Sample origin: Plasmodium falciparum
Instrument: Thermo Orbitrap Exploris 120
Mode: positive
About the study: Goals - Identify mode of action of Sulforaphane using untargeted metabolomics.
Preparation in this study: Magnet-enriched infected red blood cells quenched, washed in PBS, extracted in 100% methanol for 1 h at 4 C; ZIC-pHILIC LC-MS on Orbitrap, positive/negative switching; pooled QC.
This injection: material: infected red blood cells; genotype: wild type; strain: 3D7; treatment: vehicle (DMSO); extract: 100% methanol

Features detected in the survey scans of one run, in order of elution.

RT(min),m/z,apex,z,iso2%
4.57,788.527,3.7e5,-,-
4.57,824.616,3.1e5,-,-
4.59,760.487,5.1e5,-,-
4.59,819.666,5.1e5,-,-
4.59,809.654,4.1e5,1,-
4.59,721.594,2.6e5,-,-
4.59,219.134,2.5e5,-,-
4.60,816.648,2.4e6,-,-
4.60,734.527,3.9e5,-,-
4.60,749.625,3.3e5,-,-
4.62,788.567,1.5e6,-,-
4.62,314.280,8.0e5,-,-
4.62,733.591,2.4e5,-,-
4.63,814.632,2.5e6,-,-
4.63,82.953,1.1e6,-,-
4.63,87.177,6.2e5,-,-
4.63,754.574,6.1e5,-,-
4.63,185.128,5.8e5,-,-
4.63,726.544,4.4e5,-,-
4.63,782.605,3.1e5,-,-
4.63,702.563,3.0e5,-,-
4.63,83.177,2.7e5,-,-
4.65,971.673,3.3e5,-,-
4.66,81.045,2.4e6,-,-
4.66,89.071,4.0e5,-,-
4.66,100.076,2.4e5,-,-
4.68,190.148,2.5e5,-,-
4.69,147.113,3.2e5,-,-
4.69,658.542,3.0e5,-,-
4.71,1028.789,5.3e5,-,-
4.71,634.613,2.8e5,-,-
4.71,133.133,2.7e5,-,-
4.71,794.606,2.5e5,-,-
4.71,690.562,2.4e5,-,-
4.72,90.410,2.0e6,-,-
4.72,818.664,7.6e5,-,-
4.72,786.537,2.6e5,-,-
4.75,84.509,7.2e5,-,-
4.75,748.618,5.8e5,-,-
4.75,766.559,2.6e5,-,-
4.77,788.499,2.7e5,-,-
4.77,183.160,2.6e5,-,-
4.80,720.550,2.0e6,-,-
4.80,84.734,6.4e5,-,-
4.80,624.236,4.4e5,-,-
4.80,717.564,2.3e5,-,-
4.81,852.792,2.7e5,-,-
4.81,606.554,2.7e5,-,-
4.81,864.800,2.5e5,-,-
4.83,1030.805,8.9e5,1,-
4.83,650.645,6.5e5,-,-
4.83,224.128,5.6e5,-,-
4.83,748.618,3.8e5,-,-
4.83,760.500,3.2e5,-,-
4.85,133.133,2.9e5,-,-
4.85,222.112,2.8e5,-,-
4.86,719.576,3.0e5,-,-
4.86,831.696,3.0e5,-,-
4.86,794.606,2.5e5,-,-
4.88,87.177,4.8e5,-,-
4.88,693.525,2.9e5,-,-
4.89,777.619,4.6e5,-,-
4.89,650.634,4.1e5,-,-
4.91,761.529,5.9e5,-,-
4.92,748.620,3.7e5,-,-
4.94,90.410,1.9e6,-,-
4.94,838.632,7.3e5,-,-
4.94,452.322,5.8e5,-,-
4.94,760.221,3.0e5,-,-
4.94,760.476,3.0e5,-,-
4.98,814.559,5.2e5,-,-
4.98,417.198,4.9e5,-,-
4.98,215.139,3.6e5,-,-
5.00,575.503,2.3e5,-,-
5.01,686.202,5.6e5,-,-
5.01,754.575,4.5e5,-,-
5.01,151.096,3.6e5,-,-
5.01,841.577,3.4e5,-,-
5.03,90.410,2.0e6,-,-
5.03,894.755,6.5e5,-,-
5.03,81.396,5.3e5,-,-
5.03,86.179,4.6e5,-,-
5.03,760.657,4.2e5,-,-
5.03,698.256,3.5e5,-,-
5.03,887.790,2.4e5,-,-
5.04,720.552,1.8e6,-,-
5.04,74.060,5.7e5,-,-
5.04,820.738,4.3e5,-,-
5.04,852.792,3.6e5,-,-
5.04,918.755,2.5e5,-,-
5.07,761.530,3.9e5,-,-
5.07,788.692,2.5e5,-,-
5.12,279.093,3.7e5,-,-
5.14,836.771,3.1e5,-,-
5.15,845.741,3.4e5,-,-
5.17,81.045,2.5e6,-,-
5.17,862.787,6.3e5,1,-
5.17,906.841,2.5e5,-,-
5.18,850.786,1.8e6,-,-
5.18,259.202,6.8e5,-,-
5.18,84.398,4.6e5,-,-
5.18,777.619,3.9e5,-,-
5.18,946.785,3.3e5,-,-
5.18,868.738,3.2e5,-,-
5.20,90.091,1.6e6,-,-
5.20,864.800,3.2e5,-,-
5.20,887.790,2.4e5,-,-
5.21,130.159,2.1e6,-,-
5.21,897.773,1.2e6,-,-
5.21,878.810,1.0e6,-,-
5.21,118.123,5.9e5,-,-
5.21,860.770,3.8e5,-,-
5.21,889.804,3.5e5,-,-
5.23,952.830,4.2e5,-,-
5.24,849.774,1.1e6,-,-
5.26,924.802,1.8e6,-,-
5.26,920.771,6.7e5,-,-
5.26,87.177,3.9e5,-,-
5.26,699.257,2.7e5,-,-
5.27,899.789,2.1e6,-,-
5.27,922.786,1.3e6,-,-
5.27,926.817,9.3e5,-,-
5.27,822.756,6.5e5,-,-
5.27,760.526,5.5e5,-,-
5.29,872.771,2.5e6,-,-
5.29,948.801,4.6e5,-,-
5.29,879.816,4.0e5,-,-
5.29,884.770,3.1e5,-,-
5.30,720.554,1.5e6,-,-
5.30,921.774,3.9e5,-,-
5.30,102.091,3.0e5,-,-
5.32,538.163,4.1e5,-,-
5.32,811.531,2.9e5,-,-
5.32,761.517,2.9e5,-,-
5.33,902.817,2.5e6,1,-
5.33,928.828,3.1e5,-,-
5.33,834.756,2.3e5,-,-
5.35,896.770,1.9e6,-,-
5.35,890.817,4.1e5,-,-
5.35,886.785,4.0e5,-,-
5.35,823.758,3.6e5,-,-
5.37,875.789,2.4e6,-,-
5.37,848.770,1.9e6,-,-
5.37,851.790,1.0e6,-,-
5.37,923.789,8.4e5,-,-
5.37,895.757,4.1e5,-,-
5.37,912.802,2.9e5,1,-
5.37,777.619,2.9e5,-,-
5.37,100.076,2.6e5,-,-
5.37,438.379,2.3e5,-,-
5.38,873.773,1.7e6,-,-
5.38,870.754,1.1e6,-,-
5.40,810.529,6.1e5,-,-
5.40,847.759,5.4e5,-,-
5.40,888.801,4.5e5,-,-
5.40,131.118,3.8e5,-,-
5.40,300.278,2.8e5,-,-
5.43,837.775,2.4e5,-,-
5.44,904.832,1.0e6,-,-
5.46,925.805,1.2e6,-,-
5.46,880.592,6.5e5,-,-
5.46,950.817,6.1e5,1,-
5.46,761.552,3.0e5,-,-
5.47,789.548,1.3e6,-,-
5.47,846.755,8.7e5,-,-
5.47,836.543,6.6e5,1,-
5.47,760.488,2.7e5,-,-
5.50,949.805,3.7e5,-,-
5.50,787.531,3.4e5,-,-
5.52,905.835,5.8e5,-,-
5.52,904.590,2.4e5,-,-
5.53,146.980,9.9e5,-,-
5.53,233.915,7.4e5,-,-
5.53,871.757,6.5e5,-,-
5.53,241.155,3.5e5,-,-
5.53,861.773,2.8e5,-,-
5.56,144.982,2.0e6,-,-
5.56,276.196,1.5e6,1,-
5.56,81.619,1.3e6,-,-
5.56,838.561,9.2e5,-,-
5.56,927.821,6.6e5,-,-
5.56,814.560,6.2e5,-,-
5.58,497.338,6.3e5,-,-
5.59,400.244,1.2e6,-,-
5.61,383.218,9.0e5,-,-
5.61,114.066,2.4e5,-,-
5.62,74.096,6.5e5,-,-
5.64,228.196,3.8e5,-,-
5.64,881.595,3.6e5,-,-
5.65,102.128,2.5e5,-,-
5.67,123.055,7.1e5,-,-
5.67,878.576,2.6e5,-,-
5.68,854.575,4.6e5,1,-
5.70,758.606,3.1e5,-,-
5.71,788.567,5.0e5,-,-
5.71,314.220,3.5e5,-,-
5.73,813.547,1.2e6,-,-
5.73,786.529,8.3e5,-,-
5.73,763.532,4.7e5,-,-
5.74,791.563,1.3e6,-,-
